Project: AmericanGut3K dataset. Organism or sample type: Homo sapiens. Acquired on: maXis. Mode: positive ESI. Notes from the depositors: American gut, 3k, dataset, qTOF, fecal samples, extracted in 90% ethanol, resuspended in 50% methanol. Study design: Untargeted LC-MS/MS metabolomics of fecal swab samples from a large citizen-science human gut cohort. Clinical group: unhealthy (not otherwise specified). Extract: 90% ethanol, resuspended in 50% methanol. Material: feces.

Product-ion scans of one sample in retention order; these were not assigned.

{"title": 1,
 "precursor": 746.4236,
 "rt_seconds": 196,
 "mz": [746.4219, 469.9939, 713.6106, 356.0447, 341.9965, 398.1555, 689.2307, 479.2092, 607.2474],
 "intensity": [100, 2, 2, 2, 2, 2, 2, 1, 1]}

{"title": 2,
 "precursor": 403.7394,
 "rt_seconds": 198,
 "mz": [89.0610, 133.0854, 395.2268, 166.0904, 188.1025, 177.1119, 210.1147, 232.1276, 144.0776, 395.7242, 384.2372, 221.1396, 199.1203, 384.7355, 102.0678, 254.1355, 243.1501, 207.0557, 87.0475, 392.7494, 298.1768, 261.1302],
 "intensity": [100, 82, 80, 56, 47, 40, 38, 34, 27, 25, 22, 19, 15, 13, 9, 9, 8, 8, 7, 7, 7, 6]}

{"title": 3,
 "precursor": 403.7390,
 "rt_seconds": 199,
 "mz": [89.0598, 133.0858, 395.2254, 166.0914, 177.1114, 188.1051, 395.7317, 210.1148, 232.1283, 144.0774, 254.1433, 384.2358, 155.1001, 276.1531, 221.1369, 393.2531, 392.7434, 381.6939, 265.1696, 283.1791, 351.2030, 134.0856],
 "intensity": [100, 75, 68, 64, 52, 41, 35, 33, 32, 32, 22, 19, 15, 14, 13, 9, 7, 7, 7, 7, 7, 6]}

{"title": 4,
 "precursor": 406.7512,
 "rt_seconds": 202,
 "mz": [89.0604, 133.0854, 177.1122, 155.0984, 102.0704, 124.0798, 87.0453, 80.0572, 221.1398, 164.1058, 199.1257, 146.0921, 134.0914, 405.2076, 243.1499, 90.0666, 193.0457, 309.1913, 175.0953, 117.0945, 107.0737, 169.1072],
 "intensity": [100, 78, 65, 32, 28, 25, 22, 19, 19, 15, 11, 10, 9, 7, 7, 6, 5, 5, 5, 4, 4, 4]}

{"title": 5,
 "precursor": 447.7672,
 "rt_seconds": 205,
 "mz": [89.0623, 133.0848, 188.1016, 177.1131, 210.1130, 439.7494, 166.0909, 144.0759, 221.1366, 243.1497, 193.0480, 419.2270, 103.0418, 428.2662, 155.1015, 439.2501, 147.0688, 254.1408, 445.2022, 103.0734, 178.1102, 239.1198],
 "intensity": [100, 86, 69, 56, 45, 39, 37, 34, 27, 22, 22, 21, 20, 20, 19, 17, 16, 15, 15, 14, 13, 13]}

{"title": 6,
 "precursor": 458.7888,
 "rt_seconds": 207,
 "mz": [89.0606, 133.0863, 177.1111, 221.1375, 457.2312, 144.0772, 166.0895, 450.2764, 124.0811, 210.1159, 188.1043, 243.1535, 155.0993, 175.0961, 199.1210, 232.1257, 146.0928, 450.7798, 134.0884, 309.1879, 195.1208, 208.1352],
 "intensity": [100, 68, 50, 25, 23, 19, 15, 13, 12, 12, 12, 12, 12, 11, 11, 7, 7, 6, 5, 5, 5, 4]}

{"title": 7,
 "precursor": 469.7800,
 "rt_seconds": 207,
 "mz": [89.0605, 461.2661, 133.0857, 177.1126, 188.1017, 232.1289, 144.0766, 210.1153, 461.7668, 254.1434, 243.1501, 166.0885, 450.2710, 221.1376, 265.1619, 458.7804, 276.1576, 283.1751, 87.0461, 222.1384, 459.2906, 90.0632],
 "intensity": [100, 84, 82, 58, 31, 28, 26, 24, 24, 23, 21, 19, 18, 18, 18, 12, 11, 10, 10, 10, 10, 10]}

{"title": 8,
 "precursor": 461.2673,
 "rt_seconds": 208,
 "mz": [133.0858, 89.0609, 177.1124, 188.1028, 144.0761, 166.0899, 210.1145, 221.1365, 199.1255, 155.0990, 232.1293, 134.0907, 90.0620, 265.1638, 243.1512, 461.2649, 450.2816, 175.0986, 254.1423, 459.2948, 437.2364, 146.0952],
 "intensity": [100, 98, 57, 40, 33, 29, 23, 19, 19, 17, 13, 10, 8, 8, 8, 7, 6, 5, 5, 5, 5, 5]}

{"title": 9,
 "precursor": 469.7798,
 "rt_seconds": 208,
 "mz": [133.0857, 89.0608, 166.0908, 461.2720, 177.1114, 461.7666, 450.2709, 232.1263, 188.1002, 210.1162, 458.7839, 221.1410, 103.0381, 254.1423, 117.0897, 144.0774, 469.7740, 173.0784, 217.1025, 155.1004, 251.0771, 265.1677],
 "intensity": [100, 62, 59, 56, 53, 49, 43, 39, 36, 28, 26, 25, 24, 22, 21, 20, 16, 15, 13, 12, 11, 11]}

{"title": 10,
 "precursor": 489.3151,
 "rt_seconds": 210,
 "mz": [133.0856, 89.0600, 177.1111, 483.2791, 480.8072, 166.0901, 210.1138, 188.1012, 481.3030, 483.7816, 221.1379, 265.1657, 144.0735, 232.1282, 472.2783, 254.1382, 276.1584, 486.2370, 243.1490, 489.3159, 199.1240, 392.7556],
 "intensity": [100, 74, 68, 44, 38, 29, 29, 28, 27, 27, 27, 22, 20, 20, 16, 16, 15, 15, 14, 14, 13, 13]}

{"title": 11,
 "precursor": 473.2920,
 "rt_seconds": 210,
 "mz": [89.0607, 133.0858, 177.1113, 155.0990, 124.0808, 87.0454, 243.1497, 164.1045, 221.1396, 102.0681, 178.1146, 142.0909, 283.1855, 222.1449, 146.0893, 134.0882, 90.0648, 80.0573, 199.1209, 200.1208, 232.1396, 371.2219],
 "intensity": [100, 85, 48, 32, 17, 15, 13, 13, 13, 10, 10, 9, 8, 7, 6, 6, 6, 5, 5, 5, 4, 4]}

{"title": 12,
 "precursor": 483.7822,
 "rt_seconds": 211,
 "mz": [89.0609, 133.0871, 177.1112, 221.1367, 210.1182, 188.1025, 232.1320, 166.0896, 144.0771, 155.0946, 222.1365, 173.0821, 243.1481, 254.1377, 211.1174, 111.0712, 199.1331, 309.1893, 334.1671, 178.1170, 188.0027, 259.1183],
 "intensity": [100, 96, 81, 68, 55, 52, 46, 33, 26, 25, 23, 15, 14, 14, 13, 13, 13, 13, 13, 12, 12, 12]}

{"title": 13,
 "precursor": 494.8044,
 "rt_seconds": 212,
 "mz": [133.0858, 89.0604, 177.1113, 199.1245, 155.0981, 221.1369, 243.1507, 102.0696, 146.0936, 124.0819, 131.0697, 87.0455, 265.1647, 80.0557, 186.1137, 111.0723, 90.0635, 193.0472, 134.0898, 284.1835, 164.1052, 168.1051],
 "intensity": [100, 93, 63, 36, 31, 25, 15, 15, 12, 12, 10, 10, 9, 9, 6, 6, 6, 5, 5, 5, 4, 4]}

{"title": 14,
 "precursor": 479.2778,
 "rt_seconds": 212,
 "mz": [133.0856, 89.0608, 177.1108, 243.1495, 80.0565, 124.0823, 155.0940, 309.1970, 199.1233, 221.1390, 102.0699, 175.0986, 113.0536, 103.0445, 453.2313, 161.0978, 100.0530, 468.4551, 87.0445, 228.0484, 219.1221, 412.8930],
 "intensity": [100, 86, 34, 29, 25, 25, 25, 23, 21, 17, 17, 17, 13, 12, 11, 10, 10, 10, 9, 9, 9, 9]}

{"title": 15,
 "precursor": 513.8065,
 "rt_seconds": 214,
 "mz": [133.0867, 177.1118, 89.0608, 505.2945, 124.0816, 155.0982, 506.2943, 103.0382, 195.0919, 199.1241, 102.0704, 144.0777, 210.1133, 511.1726, 221.1401, 502.8212, 243.1517, 276.1541, 173.0788, 232.1272, 239.1179, 503.3109],
 "intensity": [100, 89, 83, 24, 23, 21, 21, 20, 19, 17, 17, 16, 15, 14, 14, 12, 12, 11, 11, 11, 11, 11]}

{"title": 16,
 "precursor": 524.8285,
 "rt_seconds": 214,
 "mz": [133.0849, 89.0606, 177.1113, 523.2733, 221.1402, 188.1017, 166.0896, 243.1501, 199.1249, 210.1151, 524.8300, 265.1640, 254.1434, 124.0800, 516.3214, 175.0941, 144.0766, 131.0683, 117.0911, 80.0568, 208.1360, 155.0991],
 "intensity": [100, 96, 55, 45, 18, 16, 15, 15, 13, 13, 12, 11, 9, 9, 8, 8, 7, 7, 6, 6, 5, 5]}

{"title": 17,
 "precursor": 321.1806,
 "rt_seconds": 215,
 "mz": [303.1681, 168.1016, 321.1770, 178.0869, 150.0908, 215.1287, 196.0963, 293.1847, 136.0749, 126.0907, 108.0795, 304.1752, 99.0450, 179.0882, 275.1706, 197.1140, 169.1035, 83.0874, 243.1322, 261.1644, 151.0925, 216.1523],
 "intensity": [100, 90, 78, 60, 51, 46, 44, 37, 34, 33, 21, 19, 15, 13, 13, 12, 12, 11, 11, 11, 11, 10]}

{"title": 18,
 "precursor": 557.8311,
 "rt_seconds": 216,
 "mz": [133.0858, 89.0597, 557.8296, 549.3194, 549.8188, 177.1118, 188.1030, 210.1164, 221.1401, 232.1289, 547.3509, 546.8337, 254.1409, 144.0778, 555.3525, 298.1702, 550.3221, 556.2808, 265.1603, 283.1791, 555.8435, 547.8466],
 "intensity": [100, 99, 92, 56, 55, 51, 33, 33, 30, 29, 25, 22, 21, 19, 19, 18, 16, 13, 13, 11, 10, 10]}

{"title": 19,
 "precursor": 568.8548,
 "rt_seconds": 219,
 "mz": [133.0862, 89.0606, 177.1115, 567.3015, 221.1387, 166.0907, 210.1162, 188.1046, 568.8548, 232.1302, 144.0765, 199.1235, 276.1554, 265.1623, 155.1001, 87.0458, 254.1390, 131.0691, 117.0931, 134.0898, 219.1238, 560.8428],
 "intensity": [100, 76, 59, 59, 44, 30, 25, 25, 22, 18, 16, 14, 13, 11, 11, 10, 9, 7, 7, 7, 6, 6]}

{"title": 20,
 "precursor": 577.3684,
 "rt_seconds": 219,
 "mz": [133.0856, 89.0611, 568.8549, 177.1112, 571.3348, 577.3652, 144.0775, 254.1426, 571.8278, 193.0488, 575.2883, 221.1389, 188.1040, 569.3594, 166.0902, 560.8369, 243.1491, 237.0768, 265.1660, 276.1547, 298.1693, 560.3438],
 "intensity": [100, 70, 58, 41, 41, 38, 27, 26, 25, 20, 19, 18, 16, 16, 15, 15, 14, 13, 13, 12, 12, 12]}

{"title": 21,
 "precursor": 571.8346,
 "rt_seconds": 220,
 "mz": [133.0852, 89.0603, 177.1124, 188.1023, 166.0863, 560.8361, 221.1359, 560.3488, 232.1264, 243.1514, 147.0586, 175.0944, 87.0463, 103.0400, 353.2126, 218.1112, 265.1719, 569.3539, 117.0922, 135.0965, 210.1086, 263.3142],
 "intensity": [100, 75, 30, 20, 17, 11, 9, 9, 7, 7, 7, 7, 6, 6, 6, 6, 6, 6, 5, 5, 5, 5]}

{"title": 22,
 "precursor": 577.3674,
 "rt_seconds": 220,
 "mz": [89.0611, 133.0853, 177.1102, 210.1145, 569.3561, 568.8599, 188.1013, 577.3629, 103.0369, 571.3313, 144.0778, 193.0500, 221.1356, 571.8368, 254.1424, 175.0972, 232.1293, 574.2885, 207.1207, 261.1305, 569.3120, 575.2935],
 "intensity": [100, 84, 69, 28, 27, 26, 25, 23, 21, 21, 21, 20, 19, 18, 16, 15, 14, 14, 13, 13, 10, 9]}

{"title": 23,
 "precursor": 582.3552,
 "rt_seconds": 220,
 "mz": [89.0609, 177.1121, 133.0855, 221.1369, 199.1247, 243.1516, 155.0992, 579.8467, 265.1629, 87.0445, 571.3337, 124.0812, 102.0691, 146.0946, 579.3112, 309.1916, 571.8334, 175.0977, 580.3489, 134.0896, 117.0890, 80.0563],
 "intensity": [100, 93, 88, 46, 34, 23, 22, 15, 15, 13, 12, 12, 10, 9, 9, 9, 8, 8, 8, 8, 7, 7]}

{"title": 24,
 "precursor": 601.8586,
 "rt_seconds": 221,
 "mz": [601.8589, 133.0856, 89.0608, 593.3470, 593.8481, 177.1113, 599.3834, 591.3664, 590.8696, 594.3590, 188.1037, 254.1388, 221.1395, 232.1280, 144.0768, 600.3021, 375.2006, 166.0899, 591.8813, 283.1771, 353.2220, 210.1159],
 "intensity": [100, 78, 59, 51, 35, 34, 33, 22, 22, 19, 18, 15, 14, 14, 12, 12, 12, 11, 10, 10, 10, 9]}

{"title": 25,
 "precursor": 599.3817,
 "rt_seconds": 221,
 "mz": [133.0850, 593.3463, 89.0612, 177.1111, 593.8528, 590.8710, 599.3796, 210.1146, 221.1396, 591.3667, 254.1438, 276.1576, 594.3512, 166.0891, 188.0999, 571.3565, 591.8685, 597.2837, 597.3273, 134.0938, 265.1671, 596.3145],
 "intensity": [100, 59, 58, 43, 38, 31, 30, 27, 27, 23, 23, 21, 18, 15, 13, 12, 11, 11, 9, 8, 8, 8]}

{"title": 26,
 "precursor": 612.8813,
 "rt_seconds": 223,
 "mz": [133.0854, 89.0606, 611.3357, 221.1367, 177.1125, 612.8762, 131.0701, 210.1165, 468.2478, 276.1572, 243.1527, 166.0913, 188.1014, 117.0913, 199.1259, 344.1718, 80.0541, 90.0623, 232.1193, 309.1895, 593.3286, 155.0993],
 "intensity": [100, 88, 51, 41, 40, 21, 19, 19, 19, 15, 14, 13, 12, 12, 12, 11, 9, 9, 9, 9, 8, 8]}

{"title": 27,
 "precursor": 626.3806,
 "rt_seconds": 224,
 "mz": [623.0313, 133.0856, 624.0352, 89.0609, 177.1123, 221.1370, 623.8752, 199.1245, 624.3712, 622.0272, 87.0438, 541.0086, 243.1507, 155.0984, 168.1070, 102.0680, 131.0689, 615.3591, 615.8631, 124.0807, 245.9408, 478.9869],
 "intensity": [100, 33, 29, 23, 23, 13, 13, 10, 9, 6, 6, 5, 5, 4, 4, 4, 4, 3, 3, 3, 3, 3]}

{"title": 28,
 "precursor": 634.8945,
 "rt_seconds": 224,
 "mz": [133.0854, 89.0604, 633.3414, 177.1088, 221.1368, 188.1006, 232.1297, 210.1140, 295.6920, 634.8926, 631.3523, 265.1644, 87.0454, 317.7040, 243.1471, 166.0896, 131.0716, 144.0768, 124.0857, 254.1451, 199.1193, 398.2537],
 "intensity": [100, 59, 43, 40, 28, 21, 16, 15, 15, 15, 12, 11, 10, 10, 9, 9, 8, 6, 6, 6, 6, 6]}

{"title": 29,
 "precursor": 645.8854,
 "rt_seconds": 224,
 "mz": [645.8845, 133.0849, 89.0598, 637.3765, 643.4053, 637.8768, 634.8961, 221.1368, 177.1137, 643.9077, 635.3988, 144.0776, 635.8940, 644.0089, 638.8784, 210.1138, 320.6856, 643.2625, 134.0908, 166.0927, 102.0681, 125.0798],
 "intensity": [100, 54, 51, 41, 35, 27, 22, 22, 21, 17, 14, 13, 13, 12, 8, 7, 7, 7, 7, 6, 6, 6]}

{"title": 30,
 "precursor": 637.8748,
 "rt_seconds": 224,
 "mz": [133.0850, 89.0601, 177.1107, 232.1319, 221.1407, 166.0913, 243.1510, 635.8962, 188.0982, 635.3888, 117.0897, 265.1674, 107.0722, 254.1415, 252.1659, 283.1758, 298.1688, 634.3466, 144.0762, 199.1243, 295.7034, 276.1624],
 "intensity": [100, 55, 46, 24, 21, 12, 10, 10, 9, 9, 9, 9, 8, 8, 8, 7, 7, 6, 6, 6, 6, 5]}

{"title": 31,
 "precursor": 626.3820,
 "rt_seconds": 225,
 "mz": [623.0333, 624.0318, 133.0855, 89.0603, 177.1113, 221.1370, 155.0987, 622.0327, 199.1249, 124.0803, 541.0042, 245.9381, 265.1633, 559.0169, 87.0445, 243.1512, 246.9234, 623.8680, 166.0905, 624.3679, 289.9387, 309.1920],
 "intensity": [100, 27, 24, 20, 16, 9, 7, 7, 5, 5, 5, 4, 4, 4, 3, 3, 3, 3, 2, 2, 2, 2]}

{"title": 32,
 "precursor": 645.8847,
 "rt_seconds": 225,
 "mz": [645.8819, 133.0842, 89.0607, 177.1110, 637.8719, 644.0052, 166.0896, 637.3765, 643.4160, 643.9165, 221.1420, 87.0458, 195.0905, 634.9007, 124.0787, 199.0908, 243.1469, 638.3752, 634.8621, 219.1193, 459.2856, 276.1622],
 "intensity": [100, 59, 57, 42, 23, 21, 19, 18, 18, 17, 15, 10, 9, 9, 9, 8, 8, 8, 8, 7, 7, 7]}

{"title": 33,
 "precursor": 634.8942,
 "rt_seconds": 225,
 "mz": [89.0611, 133.0856, 633.3442, 177.1101, 188.1023, 210.1143, 265.1597, 631.3627, 221.1365, 144.0785, 117.0909, 243.1534, 90.0624, 441.2695, 634.9019, 146.0944, 134.0861, 612.8891, 166.0906, 155.1030, 161.1157, 623.3503],
 "intensity": [100, 64, 62, 51, 48, 23, 22, 22, 22, 21, 19, 19, 14, 14, 14, 13, 13, 13, 13, 12, 11, 11]}

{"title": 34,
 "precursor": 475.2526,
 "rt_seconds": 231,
 "mz": [133.0857, 89.0611, 177.1115, 475.2499, 102.0685, 124.0815, 87.0465, 146.0947, 80.0559, 155.0991, 199.1258, 221.1372, 142.0907, 175.0934, 188.0981, 164.1019, 166.0874, 134.0883, 210.1141, 131.0697, 243.1545, 103.0393],
 "intensity": [100, 97, 94, 77, 49, 40, 25, 25, 23, 21, 18, 14, 11, 10, 10, 10, 9, 8, 7, 7, 6, 6]}

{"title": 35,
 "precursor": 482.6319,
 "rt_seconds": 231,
 "mz": [133.0871, 89.0610, 177.1110, 188.1017, 102.0698, 166.0891, 87.0451, 146.0974, 221.1360, 124.0814, 168.1075, 175.1004, 210.1116, 90.0636, 155.0985, 80.0544, 103.0396, 131.0764, 309.1829, 163.0949, 239.1456, 208.1466],
 "intensity": [100, 71, 54, 45, 32, 31, 28, 23, 21, 20, 18, 17, 17, 16, 14, 13, 13, 11, 10, 10, 10, 9]}

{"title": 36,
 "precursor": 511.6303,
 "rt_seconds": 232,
 "mz": [133.0865, 89.0608, 215.1269, 144.0773, 177.1127, 210.1182, 188.1057, 232.1287, 479.2831, 221.1185, 166.0858, 506.2853, 303.1813, 331.1736, 254.1398, 102.0703, 146.0584, 350.1746, 117.0894, 497.2866, 329.3109, 131.0724],
 "intensity": [100, 82, 78, 59, 42, 38, 35, 30, 30, 22, 16, 16, 14, 14, 13, 13, 13, 13, 13, 13, 12, 12]}

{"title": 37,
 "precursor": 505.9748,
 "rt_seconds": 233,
 "mz": [133.0852, 89.0606, 177.1128, 155.0993, 146.0943, 102.0670, 124.0804, 87.0446, 199.1239, 80.0551, 166.0904, 188.1030, 134.0881, 221.1365, 168.1063, 111.0729, 219.1180, 265.1617, 117.0921, 243.1552, 90.0650, 459.2796],
 "intensity": [100, 86, 59, 38, 31, 31, 21, 21, 19, 18, 16, 16, 13, 10, 10, 9, 7, 7, 7, 7, 6, 6]}

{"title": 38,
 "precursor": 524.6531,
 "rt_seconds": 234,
 "mz": [133.0854, 89.0606, 177.1126, 144.0773, 221.1364, 155.0987, 199.1244, 232.1293, 254.1440, 87.0450, 166.0878, 146.0904, 188.0995, 219.1115, 80.0575, 174.0682, 265.1434, 235.7888, 371.2265, 283.1744, 298.1671, 210.1145],
 "intensity": [100, 74, 47, 29, 29, 24, 23, 19, 19, 16, 16, 11, 11, 10, 9, 9, 9, 8, 8, 8, 8, 8]}

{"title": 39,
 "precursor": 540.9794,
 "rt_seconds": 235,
 "mz": [144.0757, 89.0608, 177.1111, 133.0829, 215.1254, 523.3179, 188.1020, 221.1367, 146.0945, 166.0914, 537.9396, 199.1229, 90.0640, 210.1165, 535.9799, 235.7922, 254.1404, 535.6408, 533.6441, 206.7788, 347.1703, 521.0659],
 "intensity": [100, 91, 59, 56, 48, 35, 34, 32, 31, 23, 23, 23, 22, 20, 20, 16, 16, 15, 14, 14, 13, 13]}

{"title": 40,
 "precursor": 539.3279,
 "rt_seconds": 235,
 "mz": [133.0857, 89.0598, 215.1263, 177.1110, 144.0764, 232.1284, 124.0801, 539.3220, 259.1535, 155.0990, 533.6602, 523.2950, 535.6421, 236.1287, 166.0839, 221.1344, 265.1604, 285.8246, 298.1644, 131.0689, 189.0513, 213.0771],
 "intensity": [100, 83, 64, 49, 46, 39, 33, 23, 22, 22, 22, 20, 19, 17, 16, 16, 15, 14, 14, 14, 14, 14]}

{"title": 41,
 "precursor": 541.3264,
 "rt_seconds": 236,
 "mz": [133.0858, 89.0612, 177.1110, 221.1351, 215.1246, 188.1034, 87.0465, 166.0905, 80.0564, 134.0906, 146.0939, 265.1639, 199.1243, 155.0972, 254.1430, 124.0801, 232.1277, 243.1540, 210.1168, 102.0699, 90.0651, 168.1062],
 "intensity": [100, 91, 69, 46, 42, 39, 26, 21, 21, 21, 19, 17, 17, 17, 17, 16, 16, 15, 15, 13, 13, 11]}

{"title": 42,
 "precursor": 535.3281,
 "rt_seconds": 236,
 "mz": [133.0855, 177.1124, 89.0611, 155.0998, 221.1379, 124.0810, 146.0946, 102.0692, 199.1258, 80.0551, 168.1069, 87.0447, 144.0774, 254.1392, 210.1138, 265.1653, 232.1264, 111.0718, 90.0653, 117.0923, 533.2681, 175.0940],
 "intensity": [100, 77, 75, 41, 31, 27, 22, 19, 19, 17, 13, 13, 10, 8, 8, 7, 7, 6, 6, 6, 5, 4]}

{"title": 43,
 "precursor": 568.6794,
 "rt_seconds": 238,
 "mz": [89.0613, 133.0863, 177.1107, 166.0904, 188.0995, 232.1348, 221.1422, 80.0558, 265.1531, 210.1114, 298.1710, 131.0681, 563.0162, 563.3267, 563.6644, 144.0772, 134.0856, 254.1419, 280.1573, 180.1031, 550.3071, 342.1958],
 "intensity": [100, 83, 59, 51, 41, 31, 26, 25, 24, 21, 20, 19, 18, 18, 17, 16, 16, 15, 14, 14, 14, 13]}

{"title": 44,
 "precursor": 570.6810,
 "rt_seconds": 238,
 "mz": [133.0857, 177.1122, 89.0600, 221.1375, 166.0896, 188.1004, 199.1252, 124.0788, 155.0987, 215.1262, 265.1626, 144.0796, 232.1322, 131.0673, 178.1152, 243.1503, 563.0101, 168.1074, 102.0683, 570.6741, 146.0938, 301.8450],
 "intensity": [100, 69, 50, 37, 34, 25, 24, 19, 16, 16, 15, 14, 13, 12, 11, 11, 11, 11, 11, 11, 10, 10]}

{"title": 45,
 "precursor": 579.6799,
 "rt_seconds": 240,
 "mz": [177.1122, 133.0854, 89.0607, 221.1396, 124.0824, 155.0983, 199.1243, 134.0889, 166.0917, 102.0690, 146.0926, 87.0448, 80.0561, 243.1536, 265.1610, 90.0613, 188.1028, 178.1158, 117.0922, 287.1784, 568.2964, 576.9724],
 "intensity": [100, 82, 59, 36, 33, 23, 20, 17, 13, 13, 12, 12, 11, 11, 9, 8, 7, 6, 6, 6, 6, 5]}

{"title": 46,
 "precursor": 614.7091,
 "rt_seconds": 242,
 "mz": [133.0867, 89.0610, 177.1141, 188.1024, 155.1010, 232.1295, 87.0442, 353.2084, 305.1579, 199.1261, 243.1549, 210.1125, 357.2282, 265.1629, 115.0775, 124.0791, 147.0638, 134.0914, 320.1754, 397.2374, 276.1514, 113.0581],
 "intensity": [100, 71, 49, 39, 25, 24, 23, 14, 13, 13, 13, 12, 12, 11, 11, 11, 10, 10, 10, 10, 9, 8]}

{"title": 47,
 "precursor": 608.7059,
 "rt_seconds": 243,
 "mz": [133.0849, 89.0597, 221.1372, 177.1108, 124.0796, 155.0973, 199.1246, 87.0458, 131.0684, 146.0940, 243.1488, 168.1066, 265.1628, 102.0667, 309.1920, 182.0773, 180.1032, 117.0903, 345.8714, 210.1103, 134.0873, 166.0893],
 "intensity": [100, 54, 34, 32, 30, 21, 19, 18, 18, 16, 16, 15, 12, 11, 11, 8, 8, 7, 7, 7, 7, 7]}

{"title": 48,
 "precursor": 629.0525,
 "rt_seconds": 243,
 "mz": [133.0856, 89.0607, 265.1616, 199.1258, 177.1118, 221.1382, 254.1401, 103.0402, 117.0921, 80.0562, 144.0775, 146.0913, 107.0866, 102.0678, 188.1057, 90.0638, 155.0985, 287.1696, 494.7999, 232.1319, 326.2221, 353.2080],
 "intensity": [100, 61, 26, 25, 23, 23, 23, 22, 22, 18, 18, 16, 15, 14, 14, 13, 12, 12, 12, 12, 12, 11]}

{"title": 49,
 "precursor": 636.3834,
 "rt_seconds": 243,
 "mz": [89.0604, 133.0857, 221.1365, 177.1132, 276.1545, 232.1285, 243.1536, 353.2115, 188.1048, 254.1476, 144.0775, 199.1280, 265.1682, 131.0688, 90.0641, 634.0342, 468.2542, 180.1045, 209.1089, 344.1766, 390.7098, 593.3347],
 "intensity": [100, 52, 51, 43, 30, 27, 25, 22, 22, 20, 19, 19, 18, 16, 15, 15, 14, 14, 13, 13, 13, 13]}

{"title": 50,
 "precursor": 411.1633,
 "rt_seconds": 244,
 "mz": [411.1617, 149.0977, 351.1384, 389.1063, 409.1984, 231.1125, 382.0179, 124.0826, 373.1850, 389.0805, 357.1265, 175.0741, 83.0861, 209.1318, 237.1475, 239.1161, 365.1537, 231.0896, 181.0849, 77.0404, 210.1257, 214.1676],
 "intensity": [100, 15, 13, 12, 9, 9, 8, 8, 8, 8, 7, 7, 7, 7, 7, 7, 7, 7, 6, 6, 6, 6]}

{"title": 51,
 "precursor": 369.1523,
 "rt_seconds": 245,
 "mz": [369.1521, 367.1361, 367.2192, 288.6830, 293.1334, 117.0876, 367.1015, 348.9276, 357.0123, 127.0737, 163.0287, 168.1054, 307.1844, 367.1712, 173.0784, 225.0810, 265.1909, 120.0823, 189.0957, 309.1396, 149.0267, 154.9874],
 "intensity": [100, 12, 9, 8, 8, 7, 7, 6, 6, 6, 6, 6, 6, 6, 6, 6, 6, 5, 5, 5, 5, 5]}

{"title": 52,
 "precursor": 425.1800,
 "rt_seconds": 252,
 "mz": [425.1785, 365.1592, 117.0899, 177.1110, 423.1542, 165.1290, 181.1267, 305.1306, 115.0738, 383.1406, 349.1472, 93.0721, 111.0779, 216.1331, 366.1736, 283.1566, 306.1425, 379.2690, 395.2243, 142.0932, 153.0502, 163.1104],
 "intensity": [100, 10, 7, 5, 4, 3, 3, 3, 3, 3, 3, 3, 3, 3, 2, 2, 2, 2, 2, 2, 2, 2]}

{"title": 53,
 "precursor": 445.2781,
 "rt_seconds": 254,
 "mz": [445.2773, 367.1422, 280.9748, 389.1490, 373.1473, 113.0613, 265.1598, 346.1873, 187.0608, 415.0458, 421.0380, 81.0704, 251.1179, 407.3107, 371.1998, 109.1013, 398.2584, 139.8270, 391.9883, 401.2428],
 "intensity": [100, 10, 10, 10, 9, 9, 7, 7, 7, 7, 7, 6, 6, 6, 6, 6, 6, 5, 5, 4]}

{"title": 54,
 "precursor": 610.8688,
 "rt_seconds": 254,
 "mz": [89.0597, 133.0849, 177.1116, 124.0833, 155.0967, 180.1042, 146.0919, 175.0909, 102.0678, 309.1982, 286.1740, 80.0559, 548.3622, 221.1250, 530.0262, 317.7282, 222.1482, 373.0886, 257.1583, 122.0631, 257.8173, 168.1087],
 "intensity": [100, 97, 81, 46, 46, 38, 36, 25, 20, 20, 19, 17, 17, 15, 15, 14, 14, 14, 13, 13, 13, 13]}

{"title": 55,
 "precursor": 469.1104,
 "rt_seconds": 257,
 "mz": [469.1171, 411.2279, 367.9934, 401.1290, 419.1516, 299.9076, 362.0711, 83.0516, 237.0760, 261.1784, 177.1067, 396.2461, 371.1095, 415.2658, 453.1577, 467.2521, 197.1511, 431.1180, 447.0834, 208.0520, 331.2196, 357.1458],
 "intensity": [100, 14, 10, 9, 9, 8, 8, 8, 8, 8, 8, 8, 7, 7, 7, 7, 7, 7, 7, 7, 7, 7]}

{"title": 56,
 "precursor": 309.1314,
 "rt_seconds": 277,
 "mz": [309.1326, 307.1416, 128.0405, 193.1148, 260.9855, 204.8863, 236.8743, 307.1898, 233.1489, 253.0975, 241.0681, 190.0178, 269.0103, 235.8985, 262.1719, 122.0715, 227.0343],
 "intensity": [100, 14, 10, 9, 8, 8, 8, 7, 6, 6, 6, 5, 5, 5, 5, 5, 4]}

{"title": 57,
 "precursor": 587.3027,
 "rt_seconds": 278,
 "mz": [587.3035, 584.2348, 221.1375, 177.1159, 89.0577, 152.0627, 545.0182, 585.2838, 519.0663, 524.2027, 165.0812, 277.1769, 320.8740, 263.1527, 159.1105, 168.1076, 326.0093, 329.1722, 371.2172, 200.1329, 585.3574, 175.0986],
 "intensity": [100, 18, 13, 13, 10, 10, 10, 10, 9, 9, 8, 8, 8, 8, 7, 7, 7, 7, 7, 7, 7, 6]}

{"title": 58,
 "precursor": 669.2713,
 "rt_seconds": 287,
 "mz": [669.2725, 169.1027, 610.2453, 667.2975, 609.2781, 551.2460, 666.3501, 155.0863, 549.2268, 590.9305, 609.2429, 177.1129, 621.6968, 331.7072, 619.0795, 221.1158, 334.2079, 646.2025, 666.4348, 329.8688, 486.6652, 214.1166],
 "intensity": [100, 17, 16, 15, 13, 13, 12, 12, 10, 10, 9, 9, 9, 9, 9, 9, 8, 8, 8, 8, 7, 7]}

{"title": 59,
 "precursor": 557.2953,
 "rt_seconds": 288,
 "mz": [557.2924, 555.2448, 233.1779, 541.3952, 136.1197, 306.9447, 397.8337, 540.3261, 260.1817, 476.9275, 341.1927, 175.1268, 240.0641, 102.0531, 242.0818, 542.4111, 472.0769, 135.1017, 103.0783, 398.7180, 451.2271, 536.2021],
 "intensity": [100, 11, 6, 5, 4, 3, 3, 3, 3, 3, 3, 3, 3, 3, 3, 3, 3, 3, 2, 2, 2, 2]}

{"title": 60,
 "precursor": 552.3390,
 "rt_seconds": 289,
 "mz": [215.1252, 517.2963, 552.3371, 347.2111, 518.3088, 303.1792, 517.8373, 185.0213, 142.9503, 171.1001, 474.2752, 375.2108, 474.7496, 535.3178, 549.3631, 117.0621, 125.0963, 518.2180, 219.1296, 253.1600, 348.2028, 495.2025],
 "intensity": [100, 48, 26, 25, 11, 11, 9, 8, 8, 8, 8, 8, 8, 8, 8, 7, 7, 7, 7, 7, 7, 7]}

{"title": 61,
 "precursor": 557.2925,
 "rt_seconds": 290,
 "mz": [557.2933, 541.3945, 117.0890, 555.2831, 89.0607, 215.1285, 216.1299, 393.1866, 339.7183, 514.3304, 554.7751, 555.2210, 261.0139, 124.0797, 369.0229, 377.1652, 377.2262, 436.0527, 490.0788, 175.1349, 276.1595, 495.2232],
 "intensity": [100, 3, 3, 2, 2, 2, 1, 1, 1, 1, 1, 1, 1, 1, 1, 1, 1, 1, 1, 1, 1, 1]}

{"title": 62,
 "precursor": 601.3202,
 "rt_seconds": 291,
 "mz": [601.3208, 599.2717, 117.0542, 155.0996, 247.1677, 283.9693, 134.0909, 273.0759, 347.0498, 494.0128, 225.0035, 538.2423, 234.1542, 431.3073, 433.7831, 577.0668, 539.2344, 100.9487, 243.2108, 583.3168, 177.1126, 275.1127],
 "intensity": [100, 15, 7, 5, 4, 4, 4, 3, 3, 3, 3, 3, 3, 3, 3, 3, 3, 3, 3, 3, 3, 3]}

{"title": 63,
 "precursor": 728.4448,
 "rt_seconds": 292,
 "mz": [215.1262, 728.4475, 133.0853, 385.1601, 325.1695, 375.0744, 193.0634, 246.1443, 199.1325, 400.2400, 272.1458, 555.1389, 128.0692, 129.0715, 175.1508, 241.1463, 243.1582, 455.2526, 456.9987, 269.1731, 347.2034, 304.1515],
 "intensity": [100, 43, 12, 8, 8, 7, 6, 6, 6, 6, 6, 6, 5, 5, 5, 5, 5, 5, 5, 5, 5, 5]}
